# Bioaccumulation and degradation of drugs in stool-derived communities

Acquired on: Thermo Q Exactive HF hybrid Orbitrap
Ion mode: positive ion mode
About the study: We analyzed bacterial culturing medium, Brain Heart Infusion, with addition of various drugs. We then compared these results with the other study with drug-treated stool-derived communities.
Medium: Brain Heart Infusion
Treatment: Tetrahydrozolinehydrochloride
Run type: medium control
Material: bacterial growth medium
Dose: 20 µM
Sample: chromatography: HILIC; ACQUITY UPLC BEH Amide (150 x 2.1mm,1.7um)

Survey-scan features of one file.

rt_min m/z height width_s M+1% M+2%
0.78 235.108 7.8e5 5 - -
0.78 305.900 5.0e5 4 - -
0.78 202.108 4.6e5 5 - -
0.78 207.124 3.8e5 9 - -
0.78 376.059 3.5e5 4 - -
0.79 205.170 4.7e6 5 13 -
0.79 138.995 2.8e6 17 - -
0.79 176.092 2.5e6 2 - -
0.79 159.969 2.1e6 14 - -
0.79 113.964 2.0e6 15 - -
0.79 271.165 1.4e6 7 - -
0.79 97.969 1.3e6 10 - -
0.79 180.102 1.3e6 3 - -
0.79 200.996 1.1e6 10 - -
0.79 211.127 9.1e5 6 - -
0.79 287.889 8.9e5 8 - -
0.79 130.159 8.4e5 8 - -
0.79 184.097 6.4e5 6 - -
0.79 284.197 6.4e5 3 - -
0.79 269.113 6.3e5 3 - -
0.79 359.266 6.1e5 4 - -
0.79 335.033 5.9e5 3 - -
0.79 88.076 5.4e5 11 - -
0.79 455.286 5.4e5 4 - -
0.79 280.181 5.2e5 4 - -
0.79 150.058 4.8e5 11 - -
0.79 252.134 4.8e5 6 - -
0.79 169.977 4.8e5 10 - -
0.79 171.113 4.6e5 7 - -
0.79 111.056 3.8e5 5 - -
0.79 257.150 2.1e6 5 14 -
0.79 328.916 1.9e6 8 - -
0.79 168.113 1.5e6 4 - -
0.79 197.092 1.4e6 4 - -
0.79 441.271 1.2e6 4 29 -
0.79 255.134 1.0e6 6 - -
0.79 280.043 9.7e5 4 - -
0.79 261.145 8.8e5 8 - -
0.79 291.134 8.3e5 7 - -
0.79 194.104 7.7e5 5 - -
0.79 358.057 6.5e5 5 - -
0.79 109.076 6.5e5 7 - -
0.79 253.118 4.0e5 6 - -
0.79 425.276 3.7e5 4 - -
0.79 339.155 3.4e5 4 - -
0.79 198.074 3.4e5 2 - -
0.79 319.140 3.3e5 4 - -
0.80 130.086 1.9e6 7 - -
0.80 437.117 1.6e6 4 - -
0.80 336.190 1.1e6 5 - -
0.80 238.108 8.9e5 5 - -
0.80 234.134 8.5e5 3 - -
0.80 70.066 7.8e5 10 - -
0.80 110.522 6.0e5 6 - -
0.80 95.061 5.6e5 8 - -
0.80 178.086 4.2e5 6 - -
0.80 226.012 4.1e5 6 - -
0.81 110.065 2.0e6 4 - -
0.81 321.070 1.2e6 4 17 -
0.81 192.158 1.0e6 5 - -
0.81 425.972 7.8e5 6 - -
0.81 246.134 5.3e5 7 - -
0.81 236.053 3.9e5 4 - -
0.81 123.097 3.7e5 4 - -
0.81 185.097 4.7e6 4 8 -
0.81 252.150 1.4e6 6 - -
0.81 210.113 7.7e5 5 - -
0.81 279.133 5.7e5 7 - -
0.81 327.155 5.7e5 5 - -
0.81 396.213 5.3e5 5 - -
0.81 478.143 3.5e5 3 - -
0.81 128.107 3.5e5 9 - -
0.82 183.989 1.3e6 15 - -
0.82 423.103 1.1e6 4 23 -
0.82 493.266 1.0e6 4 31 -
0.82 81.026 5.3e5 4 - -
0.82 89.060 4.1e5 10 - -
0.82 268.129 3.8e5 5 - -
0.82 438.120 3.7e5 4 - -
0.82 378.201 3.5e5 8 - -
0.82 148.061 3.4e5 8 - -
0.82 200.085 3.3e5 4 - -
0.83 267.132 5.3e5 5 - -
0.83 464.128 5.1e5 3 - -
0.83 387.089 4.6e5 3 - -
0.83 344.218 2.8e6 7 17 -
0.83 245.150 1.7e6 6 - -
0.83 299.033 1.6e6 6 - -
0.83 116.144 1.5e6 19 - -
0.83 266.165 1.4e6 6 - -
0.83 113.035 1.2e6 3 - -
0.83 326.043 1.1e6 5 - -
0.83 340.059 9.8e5 5 - -
0.83 129.066 8.6e5 5 - -
0.83 328.177 7.6e5 4 - -
0.83 187.108 7.4e5 5 - -
0.83 153.102 5.8e5 6 - -
0.83 294.054 5.8e5 5 - -
0.83 366.200 4.5e5 7 - -
0.83 249.006 4.2e5 3 - -
0.83 132.066 3.9e5 2 - -
0.83 353.911 3.7e5 3 - -
0.83 274.274 3.5e5 6 - -
0.83 270.181 3.4e5 8 - -
0.84 285.017 1.4e6 4 - -
0.84 480.155 9.2e5 4 - -
0.84 143.082 6.8e5 5 - -
0.84 144.066 6.3e5 6 - -
0.84 192.077 6.3e5 6 - -
0.84 179.079 3.6e5 4 - -
0.85 197.111 2.5e6 6 - -
0.85 192.069 1.4e6 6 - -
0.85 60.045 3.2e6 16 - -
0.85 72.081 1.8e6 15 - -
0.85 252.084 4.5e5 3 - -
0.85 109.023 4.4e5 9 - -
0.85 360.019 4.4e5 4 - -
0.86 202.133 1.7e6 9 - -
0.86 115.087 1.7e6 5 - -
0.86 172.097 1.3e6 9 - -
0.86 509.181 1.1e6 4 - -
0.86 152.071 1.0e6 13 - -
0.86 113.108 5.2e5 8 - -
0.86 241.118 4.1e5 9 - -
0.86 239.103 3.8e5 4 - -
0.87 99.056 2.8e6 5 - -
0.87 170.081 1.7e6 6 - -
0.87 477.244 1.3e6 3 25 -
0.87 398.022 1.2e6 5 - -
0.87 266.090 1.0e6 5 - -
0.87 466.141 9.6e5 6 29 -
0.87 74.523 8.8e5 7 - -
0.87 141.102 7.5e5 7 - -
0.87 209.129 7.3e5 4 - -
0.87 74.525 6.6e5 7 - -
0.87 284.101 6.3e5 6 - -
0.87 337.140 5.7e5 4 - -
0.87 255.171 5.6e5 8 - -
0.87 125.108 5.2e5 5 - -
0.87 579.143 4.0e5 2 - -
0.87 136.062 4.1e6 6 - -
0.87 323.080 1.7e6 8 - -
0.87 268.166 1.3e6 8 - -
0.87 328.059 1.3e6 7 - -
0.87 245.095 9.7e5 3 - -
0.87 455.261 8.0e5 4 - -
0.87 139.087 6.6e5 4 - -
0.87 158.154 5.1e5 13 - -
0.87 285.144 4.3e5 9 - -
0.87 305.113 4.2e5 8 - -
0.87 288.192 4.0e5 4 - -
0.87 237.134 3.6e5 6 - -
0.87 467.286 3.6e5 2 - -
0.88 481.138 7.4e5 5 - -
0.88 200.092 5.7e5 3 - -
0.88 369.086 5.3e5 5 - -
0.89 524.180 1.4e6 4 - -
0.89 91.055 1.0e6 3 - -
0.89 233.103 7.8e5 4 - -
0.89 115.055 6.5e5 2 - -
0.89 110.522 5.5e5 4 - -
0.89 539.239 1.0e6 4 - -
0.89 200.937 4.1e5 3 - -
0.90 183.095 3.5e6 5 - -
0.90 201.940 3.4e6 3 - -
0.90 200.342 3.0e6 4 - -
0.90 470.261 2.1e6 4 18 -
0.90 257.165 1.5e6 4 - -
0.90 202.124 1.4e6 4 - -
0.90 177.139 1.1e6 10 - -
0.90 212.111 1.0e6 6 - -
0.90 151.062 9.8e5 4 - -
0.90 200.336 9.5e5 7 - -
0.90 201.945 9.5e5 7 - -
0.90 491.259 8.6e5 4 - -
0.90 230.140 7.1e5 7 - -
0.90 274.119 6.1e5 5 - -
0.90 214.127 6.1e5 10 - -
0.90 201.339 5.8e5 3 - -
0.90 142.123 5.2e5 2 - -
0.90 171.076 4.9e5 5 - -
0.91 375.067 5.0e5 4 - -
0.91 268.118 4.2e5 5 - -
0.91 282.120 1.7e6 7 - -
0.91 379.106 8.6e5 4 - -
0.92 338.080 4.1e6 4 13 -
0.92 114.055 3.3e6 6 - -
0.92 131.082 2.0e6 6 - -
0.92 224.012 9.0e5 17 - -
0.92 539.180 7.8e5 4 - -
0.92 469.277 7.4e5 5 - -
0.92 61.011 3.6e5 3 - -
0.93 243.148 3.5e6 9 - -
0.93 238.134 1.8e6 5 - -
0.93 215.070 1.3e6 4 - -
0.93 163.087 9.1e5 8 - -
0.93 223.988 8.7e5 6 - -
0.93 120.066 7.8e5 16 - -
0.93 199.087 7.8e5 8 - -
0.93 223.181 7.4e5 8 - -
0.93 283.109 6.2e5 11 - -
0.93 328.177 5.6e5 3 - -
0.93 314.207 5.3e5 8 - -
0.93 266.052 5.1e5 2 - -
0.94 201.090 4.1e6 2 - -
0.94 261.127 3.8e6 10 - -
0.94 201.159 3.1e6 5 - -
0.94 91.055 1.3e6 4 - -
0.94 201.991 1.2e6 4 - -
0.94 105.070 8.6e5 3 - -
0.94 181.988 7.2e5 14 - -
0.94 103.131 6.9e5 15 - -
0.94 210.114 1.3e6 4 - -
0.94 342.075 1.0e6 6 - -
0.94 249.135 9.2e5 8 - -
0.94 204.149 7.7e5 5 - -
0.94 538.196 7.5e5 5 - -
0.94 139.963 5.5e5 4 - -
0.94 168.066 5.1e5 5 - -
0.95 116.071 3.1e6 6 - -
0.95 238.119 9.4e5 6 - -
0.95 79.009 4.3e5 15 - -
0.95 204.087 4.0e6 6 14 -
0.95 337.096 7.0e5 3 - -
0.95 116.063 6.0e5 7 - -
0.95 60.538 5.8e5 9 - -
0.96 131.086 3.7e6 8 - -
0.96 204.123 3.3e6 6 - -
0.96 209.165 1.8e6 10 - -
0.96 200.131 1.2e6 8 - -
0.96 115.055 9.5e5 4 - -
0.96 285.017 9.0e5 4 - -
0.96 175.123 7.9e5 5 - -
0.96 326.044 4.8e5 2 - -
0.96 103.956 3.7e5 10 - -
0.97 182.081 2.7e6 8 - -
0.97 315.064 1.7e6 3 - -
0.97 192.088 1.0e6 6 - -
0.97 84.045 7.6e5 8 - -
0.97 165.102 7.4e5 23 - -
0.97 255.134 6.4e5 8 - -
0.97 270.095 4.8e5 9 - -
0.97 115.087 4.3e5 6 - -
0.97 226.127 1.5e6 9 - -
0.97 515.180 8.8e5 4 - -
0.97 70.066 7.6e5 2 - -
0.97 483.242 6.9e5 3 - -
0.97 149.023 3.8e5 13 - -
0.98 294.118 2.5e6 7 - -
0.98 226.069 2.4e6 6 - -
0.98 265.135 1.6e6 9 - -
0.98 244.153 1.5e6 8 - -
0.98 313.144 8.7e5 63 - -
0.98 223.144 5.3e5 6 - -
0.98 162.076 4.3e5 5 - -
0.99 201.118 2.0e6 4 - -
0.99 265.001 1.7e6 3 - -
0.99 505.275 1.7e6 4 - -
0.99 158.118 1.1e6 46 - -
0.99 249.123 8.8e5 8 - -
0.99 129.066 8.2e5 6 - -
0.99 146.081 7.5e5 7 - -
0.99 483.293 6.3e5 6 - -
0.99 144.138 5.6e5 5 - -
0.99 128.063 5.4e5 8 - -
0.99 85.040 1.6e6 6 - -
0.99 414.096 1.2e6 4 - -
0.99 133.032 9.0e5 3 - -
0.99 289.176 8.0e5 10 - -
0.99 455.122 7.0e5 6 - -
0.99 485.276 4.5e5 4 - -
1.00 280.106 2.3e6 10 - -
1.00 144.102 9.4e5 6 - -
1.00 151.042 8.7e5 3 - -
1.00 371.053 7.6e5 4 - -
1.00 60.537 7.3e5 9 - -
1.01 190.107 2.5e6 7 - -
1.01 154.990 1.8e6 8 - -
1.01 269.150 8.6e5 8 - -
1.01 174.076 7.8e5 3 - -
1.01 228.124 6.5e5 12 - -
1.01 200.140 5.3e5 3 - -
1.01 164.074 5.1e5 4 - -
1.01 470.170 5.0e5 2 - -
1.01 265.118 4.9e5 6 - -
1.02 213.980 3.9e6 5 - -
1.02 356.218 3.8e6 5 19 -
1.02 197.128 2.8e6 11 12 -
1.02 433.242 2.5e6 11 - -
1.02 169.079 2.4e6 6 - -
1.02 357.038 2.1e6 4 20 -
1.02 257.150 2.0e6 12 - -
1.02 352.184 1.7e6 9 16 -
1.02 398.064 1.7e6 5 19 -
1.02 300.192 1.5e6 5 - -
1.02 200.092 1.4e6 7 - -
1.02 287.208 1.4e6 6 - -
1.02 205.064 1.1e6 9 - -
1.02 224.118 9.3e5 7 - -
1.02 345.038 6.5e5 3 - -
1.02 413.112 6.3e5 4 - -
1.02 233.059 5.9e5 4 - -
1.02 373.245 5.8e5 5 - -
1.02 273.017 5.5e5 4 - -
1.02 107.061 5.3e5 4 - -
1.02 347.054 4.0e5 4 - -
1.02 401.276 3.8e5 2 - -
1.02 375.260 3.8e5 6 - -
1.02 207.113 3.6e5 6 - -
1.02 385.245 3.5e5 3 - -
1.02 369.165 3.4e5 4 - -
1.02 129.102 2.3e6 4 - -
1.02 265.191 1.1e6 5 - -
1.02 386.064 1.1e6 4 - -
1.02 157.097 1.0e6 6 - -
1.02 345.166 9.3e5 8 - -
1.02 456.318 8.8e5 9 - -
1.02 271.165 4.6e5 7 - -
1.02 230.140 3.5e5 7 - -
1.03 291.994 8.0e5 5 - -
1.03 144.066 6.6e5 6 - -
1.03 378.201 4.8e5 6 - -
1.03 144.081 3.6e5 4 - -
1.03 142.086 3.4e5 7 - -
1.04 231.134 1.7e6 6 - -
1.04 133.105 1.4e6 11 - -
1.04 298.116 1.4e6 7 15 -
1.04 184.097 1.3e6 5 - -
1.04 277.138 1.1e6 11 - -
1.04 223.108 5.2e5 6 - -
1.04 243.113 5.2e5 8 - -
1.04 291.134 3.6e5 9 - -
1.04 372.064 3.6e5 3 - -
1.04 146.118 2.5e6 4 7 -
1.04 277.118 1.5e6 5 - -
1.04 212.128 7.6e5 8 - -
1.04 263.106 4.2e5 6 - -
1.04 465.211 3.5e5 9 - -
1.05 188.092 6.8e5 4 - -
1.05 368.159 5.1e5 5 - -
1.05 228.087 7.4e5 4 - -
1.05 465.107 5.2e5 3 - -
1.05 283.129 4.7e5 6 - -
1.06 197.092 2.9e6 8 9 -
1.06 140.071 2.2e6 15 - -
1.06 449.237 1.7e6 8 31 -
1.06 236.101 1.3e6 5 - -
1.06 522.165 5.5e5 3 - -
1.06 154.050 5.1e5 5 - -
1.06 79.018 4.7e5 6 - -
1.06 197.038 3.7e5 5 - -
1.07 245.150 2.1e6 8 13 -
1.07 139.050 1.3e6 4 - -
1.07 128.107 1.0e6 11 - -
1.07 217.118 7.4e5 7 - -
1.07 158.129 6.6e5 6 - -
1.07 205.097 5.2e5 4 - -
1.07 472.313 3.4e5 7 - -
1.08 322.049 4.3e6 5 13 7
1.08 507.117 1.7e6 3 24 -
1.08 440.214 1.6e6 4 19 -
1.08 363.075 9.7e5 4 - -
1.08 229.064 6.6e5 7 - -
1.08 230.138 4.4e5 15 - -
1.08 281.022 4.3e5 5 - -
1.08 320.053 3.5e5 4 - -
1.08 453.198 3.2e6 3 24 -
1.08 186.124 1.9e6 7 13 -
1.08 541.105 6.7e5 4 - -
1.08 111.020 6.0e5 19 - -
1.08 297.144 3.3e5 11 - -
1.09 163.123 3.5e6 7 12 -
1.09 249.085 1.5e6 3 - -
1.09 222.079 5.3e5 8 - -
1.09 268.073 5.0e5 6 - -
1.09 240.134 4.4e5 9 - -
1.09 648.327 3.9e5 9 - -
1.09 185.071 3.4e5 6 - -
1.10 198.124 3.8e6 7 - -
1.10 229.133 3.0e6 10 - -
1.10 261.090 2.8e6 5 16 -
1.10 138.091 9.4e5 12 - -
1.10 274.176 7.3e5 9 - -
1.10 196.153 6.1e5 9 - -
1.10 473.261 5.2e5 7 - -
1.10 299.175 3.7e5 4 - -
1.10 196.097 3.7e5 7 - -
1.10 472.186 3.6e5 6 - -
1.10 492.118 8.0e5 5 - -
1.10 439.202 4.9e5 5 - -
1.11 232.083 6.5e5 8 - -
1.11 509.133 6.2e5 3 - -
1.12 214.107 6.6e5 6 - -
1.12 356.036 6.3e5 6 - -
1.12 198.087 4.9e5 7 - -
1.12 167.082 4.2e5 9 - -
1.12 199.127 3.5e5 7 - -
1.12 234.085 4.1e6 7 9 -
1.12 438.198 2.1e6 4 - -
1.12 154.086 1.8e6 14 - -
